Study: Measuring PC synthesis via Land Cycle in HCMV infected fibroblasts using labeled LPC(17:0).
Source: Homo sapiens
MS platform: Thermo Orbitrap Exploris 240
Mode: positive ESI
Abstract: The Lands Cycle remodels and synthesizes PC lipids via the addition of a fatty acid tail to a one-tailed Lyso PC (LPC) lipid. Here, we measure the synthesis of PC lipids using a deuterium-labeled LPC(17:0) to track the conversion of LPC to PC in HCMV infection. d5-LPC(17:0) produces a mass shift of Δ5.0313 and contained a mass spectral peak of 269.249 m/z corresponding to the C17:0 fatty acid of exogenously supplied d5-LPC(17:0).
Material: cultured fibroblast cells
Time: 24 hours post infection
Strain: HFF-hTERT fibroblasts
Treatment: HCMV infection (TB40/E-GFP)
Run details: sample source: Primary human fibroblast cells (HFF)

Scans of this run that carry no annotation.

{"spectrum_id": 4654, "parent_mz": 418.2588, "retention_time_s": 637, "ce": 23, "peaks": [[52.075, 714], [113.014, 520], [126.043, 579], [148.187, 631], [202.090, 1000]]}

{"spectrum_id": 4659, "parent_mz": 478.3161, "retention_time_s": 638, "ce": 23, "peaks": [[61.082, 552], [181.917, 518], [202.090, 1000], [228.965, 919], [384.196, 501], [393.984, 552], [405.701, 541]]}

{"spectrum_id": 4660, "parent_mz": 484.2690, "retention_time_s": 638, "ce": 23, "peaks": [[89.060, 64], [120.980, 48], [133.086, 112], [228.964, 58], [257.716, 46], [312.727, 49], [399.178, 92], [467.358, 90], [484.275, 1000]]}

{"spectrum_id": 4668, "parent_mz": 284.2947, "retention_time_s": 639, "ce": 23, "peaks": [[284.294, 1000]]}

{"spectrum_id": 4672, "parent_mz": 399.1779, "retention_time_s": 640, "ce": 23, "peaks": [[58.009, 728], [90.861, 674], [134.118, 718], [212.115, 605], [223.260, 834], [303.967, 691], [350.369, 630], [390.258, 671], [399.178, 1000]]}

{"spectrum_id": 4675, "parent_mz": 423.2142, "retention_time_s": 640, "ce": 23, "peaks": [[133.086, 13], [137.146, 9], [228.970, 22], [401.314, 9], [423.214, 1000]]}

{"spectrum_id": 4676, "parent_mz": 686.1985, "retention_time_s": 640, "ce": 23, "peaks": [[202.089, 123], [221.085, 119], [225.044, 120], [228.965, 168], [239.095, 177], [299.063, 147], [343.015, 111], [355.070, 369], [356.071, 283], [357.069, 300], [359.029, 241], [360.028, 169], [361.027, 244], [429.088, 698], [430.088, 416], [431.087, 1000], [643.585, 111], [686.203, 147]]}

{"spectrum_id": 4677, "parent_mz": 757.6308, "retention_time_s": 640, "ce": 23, "peaks": [[149.045, 26], [221.085, 17], [225.043, 32], [228.963, 17], [239.095, 29], [281.051, 71], [286.232, 13], [299.061, 150], [299.082, 15], [341.018, 23], [355.069, 82], [359.004, 13], [359.027, 51], [415.036, 71], [429.089, 113], [503.106, 110], [529.422, 17], [757.630, 1000]]}

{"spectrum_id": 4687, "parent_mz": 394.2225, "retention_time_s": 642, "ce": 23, "peaks": [[50.985, 635], [79.060, 651], [161.999, 629], [196.983, 592], [228.969, 1000]]}

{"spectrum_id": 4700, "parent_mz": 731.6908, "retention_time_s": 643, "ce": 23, "peaks": [[101.022, 286], [184.074, 1000], [202.089, 624], [228.963, 553], [243.949, 323], [247.246, 305], [294.275, 363], [432.229, 381], [679.862, 342], [695.671, 418], [713.682, 303]]}

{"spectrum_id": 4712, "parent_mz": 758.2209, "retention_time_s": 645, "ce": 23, "peaks": [[149.045, 116], [184.073, 208], [221.085, 162], [225.043, 136], [228.965, 176], [238.235, 52], [239.095, 142], [281.051, 353], [295.103, 94], [299.062, 1000], [341.018, 161], [355.070, 537], [359.029, 369], [415.036, 403], [429.089, 772], [475.004, 67], [503.108, 599], [758.226, 63]]}

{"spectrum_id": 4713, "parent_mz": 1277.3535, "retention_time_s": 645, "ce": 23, "peaks": [[202.089, 189], [221.085, 511], [225.044, 292], [228.962, 253], [239.095, 253], [240.095, 148], [281.051, 239], [295.104, 192], [299.062, 595], [300.063, 235], [341.018, 186], [355.070, 1000], [356.071, 203], [357.069, 199], [359.029, 353], [415.039, 241], [429.087, 499], [430.091, 253]]}

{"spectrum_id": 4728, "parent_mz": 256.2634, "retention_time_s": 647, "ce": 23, "peaks": [[202.078, 6], [256.263, 1000]]}

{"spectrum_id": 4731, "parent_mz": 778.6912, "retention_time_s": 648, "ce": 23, "peaks": [[184.074, 719], [202.078, 240], [237.221, 53], [480.414, 71], [493.426, 51], [506.432, 44], [507.441, 521], [508.444, 1000], [519.442, 83], [520.446, 242], [521.454, 156], [522.460, 374], [533.456, 63], [534.460, 161], [535.472, 198], [536.475, 441], [547.470, 57], [548.477, 194]]}

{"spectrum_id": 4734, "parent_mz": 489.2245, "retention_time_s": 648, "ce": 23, "peaks": [[84.048, 9], [152.963, 8], [228.968, 13], [275.298, 8], [286.887, 8], [377.190, 19], [418.996, 9], [433.250, 26], [489.226, 1000]]}

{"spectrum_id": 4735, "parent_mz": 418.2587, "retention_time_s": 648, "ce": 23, "peaks": [[72.026, 644], [126.855, 513], [205.984, 463], [207.917, 488], [228.971, 1000], [257.158, 484], [324.306, 495], [416.410, 513]]}

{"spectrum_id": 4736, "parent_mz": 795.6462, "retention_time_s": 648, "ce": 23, "peaks": [[110.861, 7], [148.816, 7], [160.969, 9], [184.073, 19], [216.906, 9], [225.028, 8], [228.957, 8], [228.969, 10], [345.358, 9], [357.311, 7], [396.160, 6], [444.302, 7], [509.654, 8], [541.420, 45], [569.454, 24], [795.645, 1000]]}

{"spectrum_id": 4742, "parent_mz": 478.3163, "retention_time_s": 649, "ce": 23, "peaks": [[80.977, 343], [84.985, 353], [162.891, 347], [164.854, 351], [223.171, 366], [228.967, 1000], [350.686, 420]]}

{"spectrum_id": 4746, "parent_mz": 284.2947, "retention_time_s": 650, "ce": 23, "peaks": [[284.294, 1000]]}

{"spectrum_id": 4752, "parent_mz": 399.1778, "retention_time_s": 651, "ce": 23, "peaks": [[116.107, 10], [134.118, 14], [228.967, 7], [380.351, 6], [381.354, 6], [399.178, 1000]]}

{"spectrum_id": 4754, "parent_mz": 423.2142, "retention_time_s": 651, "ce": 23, "peaks": [[155.996, 10], [183.191, 10], [228.969, 15], [262.812, 10], [268.122, 10], [296.206, 10], [307.738, 13], [403.372, 9], [410.018, 10], [423.214, 1000]]}

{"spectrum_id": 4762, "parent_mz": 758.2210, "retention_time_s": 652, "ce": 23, "peaks": [[149.045, 196], [184.073, 771], [239.095, 198], [281.051, 512], [282.052, 383], [299.062, 1000], [300.063, 669], [342.019, 171], [355.071, 443], [356.069, 452], [359.028, 308], [360.030, 223], [415.037, 359], [416.037, 389], [429.088, 594], [430.090, 773], [503.108, 217], [504.106, 708]]}

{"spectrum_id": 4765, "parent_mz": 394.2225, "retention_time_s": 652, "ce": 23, "peaks": [[50.075, 904], [73.962, 1000], [116.934, 985], [177.997, 934]]}

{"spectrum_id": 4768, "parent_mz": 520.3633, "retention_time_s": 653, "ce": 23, "peaks": [[146.940, 485], [202.089, 1000], [213.165, 462], [300.061, 542], [318.769, 466], [402.858, 495]]}

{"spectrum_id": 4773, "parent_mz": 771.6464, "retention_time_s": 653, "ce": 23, "peaks": [[91.125, 5], [100.085, 5], [184.074, 7], [197.841, 6], [228.970, 11], [239.095, 7], [340.702, 6], [388.350, 6], [517.424, 12], [529.422, 7], [531.436, 6], [543.439, 19], [771.646, 1000]]}

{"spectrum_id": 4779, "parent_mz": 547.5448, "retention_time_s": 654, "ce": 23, "peaks": [[58.899, 463], [71.086, 584], [120.045, 485], [125.133, 438], [158.182, 372], [180.802, 414], [223.205, 500], [228.967, 1000], [254.830, 474], [279.969, 407]]}

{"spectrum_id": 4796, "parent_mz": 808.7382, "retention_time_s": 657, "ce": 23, "peaks": [[102.128, 910], [106.909, 812], [138.984, 706], [184.073, 1000], [197.163, 770], [459.121, 865], [692.508, 903]]}

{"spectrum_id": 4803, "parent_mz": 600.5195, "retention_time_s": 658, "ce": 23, "peaks": [[228.962, 1000], [332.699, 536], [403.942, 463]]}

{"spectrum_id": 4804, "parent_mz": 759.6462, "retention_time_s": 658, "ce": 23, "peaks": [[184.073, 54], [221.085, 32], [281.051, 74], [282.053, 32], [299.062, 124], [300.061, 68], [355.069, 62], [356.071, 37], [359.028, 45], [360.029, 40], [415.037, 45], [416.036, 51], [429.088, 48], [430.090, 66], [503.108, 30], [504.109, 53], [505.105, 33], [759.646, 1000]]}

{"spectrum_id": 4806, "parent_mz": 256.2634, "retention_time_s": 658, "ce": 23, "peaks": [[256.263, 1000]]}

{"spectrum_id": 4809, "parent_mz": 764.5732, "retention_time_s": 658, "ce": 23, "peaks": [[85.101, 44], [102.128, 1000], [184.073, 56], [226.175, 34], [228.959, 39], [228.972, 39], [467.374, 36], [607.391, 115], [663.452, 230]]}

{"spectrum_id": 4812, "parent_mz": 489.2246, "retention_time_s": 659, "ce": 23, "peaks": [[58.929, 8], [143.172, 8], [285.876, 9], [332.895, 8], [377.187, 16], [395.880, 8], [433.251, 22], [489.225, 1000]]}

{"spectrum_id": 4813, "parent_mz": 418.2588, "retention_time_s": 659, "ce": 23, "peaks": [[83.039, 600], [84.034, 642], [169.155, 581], [207.931, 744], [222.122, 738], [228.966, 1000], [255.162, 558], [276.221, 628]]}

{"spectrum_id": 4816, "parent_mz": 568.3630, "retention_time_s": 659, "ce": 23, "peaks": [[202.089, 651], [230.767, 315], [483.271, 1000]]}

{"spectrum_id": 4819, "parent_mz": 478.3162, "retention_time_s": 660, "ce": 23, "peaks": [[56.930, 529], [170.999, 513], [202.089, 1000], [228.960, 614], [228.972, 974], [375.378, 536], [425.809, 617]]}

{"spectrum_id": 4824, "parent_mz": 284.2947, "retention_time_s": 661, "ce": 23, "peaks": [[284.294, 1000]]}

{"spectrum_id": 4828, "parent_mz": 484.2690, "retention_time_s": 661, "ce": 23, "peaks": [[59.049, 47], [107.967, 67], [118.856, 46], [178.009, 50], [192.082, 48], [399.178, 160], [467.356, 44], [484.274, 1000]]}

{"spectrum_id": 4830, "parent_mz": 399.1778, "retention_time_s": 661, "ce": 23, "peaks": [[116.107, 8], [134.118, 13], [228.963, 7], [380.351, 9], [381.355, 9], [399.177, 1000]]}

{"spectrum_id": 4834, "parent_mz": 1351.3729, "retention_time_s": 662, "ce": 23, "peaks": [[149.045, 486], [202.089, 189], [221.085, 635], [225.043, 363], [239.095, 414], [281.051, 524], [299.062, 510], [300.063, 208], [341.019, 219], [355.070, 1000], [356.071, 437], [357.069, 261], [359.030, 240], [415.037, 234], [416.038, 156], [429.086, 580], [430.091, 204], [431.087, 215]]}

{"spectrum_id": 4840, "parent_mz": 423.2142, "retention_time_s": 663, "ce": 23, "peaks": [[120.101, 8], [133.086, 13], [202.077, 59], [215.229, 10], [255.857, 9], [270.000, 10], [287.001, 9], [330.154, 9], [423.214, 1000]]}

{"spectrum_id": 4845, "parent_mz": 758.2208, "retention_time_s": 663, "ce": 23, "peaks": [[149.046, 168], [184.073, 219], [202.077, 203], [221.085, 160], [225.043, 110], [228.960, 62], [228.973, 60], [239.096, 172], [281.051, 493], [295.103, 51], [299.062, 1000], [341.018, 126], [355.070, 497], [359.029, 343], [415.037, 448], [429.089, 723], [475.004, 65], [503.107, 557]]}

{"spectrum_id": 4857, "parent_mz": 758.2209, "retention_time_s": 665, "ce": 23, "peaks": [[184.073, 749], [202.078, 627], [221.085, 337], [239.095, 307], [281.051, 565], [282.054, 288], [299.062, 1000], [300.063, 675], [355.070, 605], [356.071, 479], [359.029, 353], [360.031, 331], [415.038, 313], [416.038, 592], [429.089, 619], [430.090, 743], [503.108, 431], [504.110, 627]]}

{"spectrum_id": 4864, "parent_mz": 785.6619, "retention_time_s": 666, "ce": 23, "peaks": [[184.073, 12], [529.423, 10], [531.438, 10], [535.471, 7], [543.439, 14], [557.453, 16], [571.468, 5], [785.662, 1000]]}

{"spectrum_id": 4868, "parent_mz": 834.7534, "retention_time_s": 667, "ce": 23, "peaks": [[102.128, 373], [217.259, 195], [221.084, 332], [228.962, 270], [281.053, 237], [299.061, 208], [355.070, 769], [356.072, 805], [357.068, 953], [358.069, 220], [624.214, 228], [656.854, 233], [676.915, 207], [728.884, 208], [747.491, 1000], [748.495, 254]]}

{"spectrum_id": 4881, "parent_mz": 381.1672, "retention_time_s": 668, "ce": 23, "peaks": [[228.963, 14], [381.167, 1000]]}

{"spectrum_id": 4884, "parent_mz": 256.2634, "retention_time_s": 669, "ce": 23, "peaks": [[256.263, 1000]]}

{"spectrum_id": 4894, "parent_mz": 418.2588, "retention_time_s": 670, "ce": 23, "peaks": [[59.002, 854], [76.034, 994], [85.986, 925], [97.949, 784], [277.049, 982], [342.854, 1000]]}

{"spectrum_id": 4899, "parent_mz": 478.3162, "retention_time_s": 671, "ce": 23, "peaks": [[62.967, 434], [76.952, 438], [102.129, 440], [120.917, 413], [228.958, 451], [228.970, 1000], [250.139, 421], [261.850, 484], [298.796, 480], [326.991, 466], [449.191, 451]]}

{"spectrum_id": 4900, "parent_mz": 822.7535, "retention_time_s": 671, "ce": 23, "peaks": [[88.991, 520], [126.869, 488], [172.212, 490], [202.089, 872], [230.155, 494], [569.454, 1000], [637.516, 682]]}

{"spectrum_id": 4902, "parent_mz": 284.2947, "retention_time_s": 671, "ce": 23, "peaks": [[284.294, 1000]]}

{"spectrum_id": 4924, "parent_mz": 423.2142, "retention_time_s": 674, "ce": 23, "peaks": [[184.176, 10], [423.214, 1000]]}

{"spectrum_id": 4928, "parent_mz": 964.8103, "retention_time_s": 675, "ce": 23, "peaks": [[102.128, 1000]]}

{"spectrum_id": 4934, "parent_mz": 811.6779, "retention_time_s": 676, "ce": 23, "peaks": [[184.073, 8], [207.998, 8], [228.963, 8], [535.470, 8], [557.453, 27], [569.453, 11], [811.677, 1000]]}

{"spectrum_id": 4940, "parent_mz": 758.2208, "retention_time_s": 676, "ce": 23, "peaks": [[149.045, 98], [184.074, 227], [202.089, 90], [221.084, 232], [225.044, 94], [228.965, 136], [239.095, 179], [281.051, 507], [295.104, 99], [299.062, 1000], [306.316, 162], [320.332, 208], [341.019, 138], [355.070, 455], [359.029, 493], [415.036, 599], [429.089, 838], [503.107, 599]]}

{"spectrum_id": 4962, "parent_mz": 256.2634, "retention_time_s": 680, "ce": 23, "peaks": [[202.078, 6], [256.263, 1000]]}

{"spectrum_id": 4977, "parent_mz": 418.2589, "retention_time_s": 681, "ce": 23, "peaks": [[92.116, 628], [116.911, 632], [228.961, 1000], [228.973, 802]]}

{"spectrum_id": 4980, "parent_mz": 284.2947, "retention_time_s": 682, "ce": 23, "peaks": [[284.294, 1000]]}

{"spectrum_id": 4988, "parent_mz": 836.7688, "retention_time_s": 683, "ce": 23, "peaks": [[166.985, 694], [207.998, 890], [228.961, 1000], [228.974, 788], [251.166, 820], [308.231, 599], [309.145, 708], [357.067, 662], [566.983, 624], [621.274, 615], [722.289, 733]]}

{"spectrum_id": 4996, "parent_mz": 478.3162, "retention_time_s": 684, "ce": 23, "peaks": [[54.924, 899], [73.073, 925], [74.984, 916], [129.088, 1000], [137.008, 998], [196.000, 915], [202.205, 829]]}

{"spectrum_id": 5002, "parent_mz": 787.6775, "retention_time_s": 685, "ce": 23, "peaks": [[184.074, 31], [202.090, 9], [509.458, 12], [517.423, 6], [531.438, 17], [537.486, 6], [545.454, 13], [559.469, 15], [787.677, 1000]]}

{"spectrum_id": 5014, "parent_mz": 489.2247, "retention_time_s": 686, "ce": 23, "peaks": [[73.047, 9], [95.088, 8], [96.925, 9], [106.844, 9], [141.936, 8], [170.031, 9], [228.967, 10], [252.185, 8], [377.189, 21], [433.251, 31], [456.542, 9], [489.225, 1000]]}

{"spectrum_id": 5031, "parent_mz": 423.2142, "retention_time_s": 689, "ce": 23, "peaks": [[54.081, 11], [89.060, 19], [133.085, 14], [215.186, 10], [228.962, 26], [254.870, 10], [363.791, 23], [423.214, 1000]]}

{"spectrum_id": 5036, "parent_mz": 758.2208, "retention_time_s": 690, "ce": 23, "peaks": [[149.045, 146], [167.056, 76], [184.074, 159], [221.085, 141], [225.043, 102], [228.961, 81], [228.974, 70], [239.095, 139], [281.051, 515], [299.062, 1000], [299.082, 76], [341.018, 98], [355.070, 451], [359.029, 278], [415.037, 446], [429.089, 648], [503.108, 548], [758.217, 84]]}

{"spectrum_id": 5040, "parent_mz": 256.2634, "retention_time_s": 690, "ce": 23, "peaks": [[256.263, 1000]]}

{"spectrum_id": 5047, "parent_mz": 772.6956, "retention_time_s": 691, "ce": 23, "peaks": [[126.040, 223], [139.908, 223], [140.917, 254], [184.074, 1000], [215.974, 278], [228.956, 209], [228.970, 436], [239.096, 276], [320.333, 625], [362.813, 231], [437.710, 256], [632.781, 257]]}

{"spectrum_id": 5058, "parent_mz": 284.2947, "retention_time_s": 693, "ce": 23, "peaks": [[284.294, 1000]]}

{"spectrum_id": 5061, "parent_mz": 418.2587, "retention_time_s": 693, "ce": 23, "peaks": [[117.026, 398], [208.045, 457], [228.971, 1000], [408.970, 431]]}

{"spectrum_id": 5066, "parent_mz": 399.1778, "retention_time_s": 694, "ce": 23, "peaks": [[81.070, 6], [116.107, 8], [134.118, 13], [228.962, 6], [380.352, 6], [399.178, 1000]]}

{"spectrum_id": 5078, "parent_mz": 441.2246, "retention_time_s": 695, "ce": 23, "peaks": [[156.141, 6], [227.984, 5], [228.967, 7], [441.224, 1000]]}

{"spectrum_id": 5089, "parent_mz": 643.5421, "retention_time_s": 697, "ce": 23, "peaks": [[135.081, 9], [228.965, 9], [275.198, 191], [325.180, 9], [369.351, 17], [409.281, 6], [426.367, 7], [454.396, 10], [476.550, 6], [643.541, 1000]]}

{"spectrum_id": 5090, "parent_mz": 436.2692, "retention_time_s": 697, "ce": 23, "peaks": [[53.605, 310], [55.374, 317], [56.262, 327], [71.583, 291], [76.506, 303], [78.704, 324], [92.759, 315], [94.078, 309], [112.537, 307], [201.885, 334], [228.968, 1000]]}

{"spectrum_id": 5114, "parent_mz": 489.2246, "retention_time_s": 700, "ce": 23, "peaks": [[120.844, 8], [134.036, 8], [146.847, 8], [202.089, 16], [228.968, 19], [331.289, 9], [377.187, 13], [400.986, 9], [433.252, 31], [489.225, 1000]]}

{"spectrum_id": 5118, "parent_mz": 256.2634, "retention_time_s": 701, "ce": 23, "peaks": [[256.263, 1000]]}

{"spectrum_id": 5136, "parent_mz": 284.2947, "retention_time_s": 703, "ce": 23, "peaks": [[284.295, 1000]]}
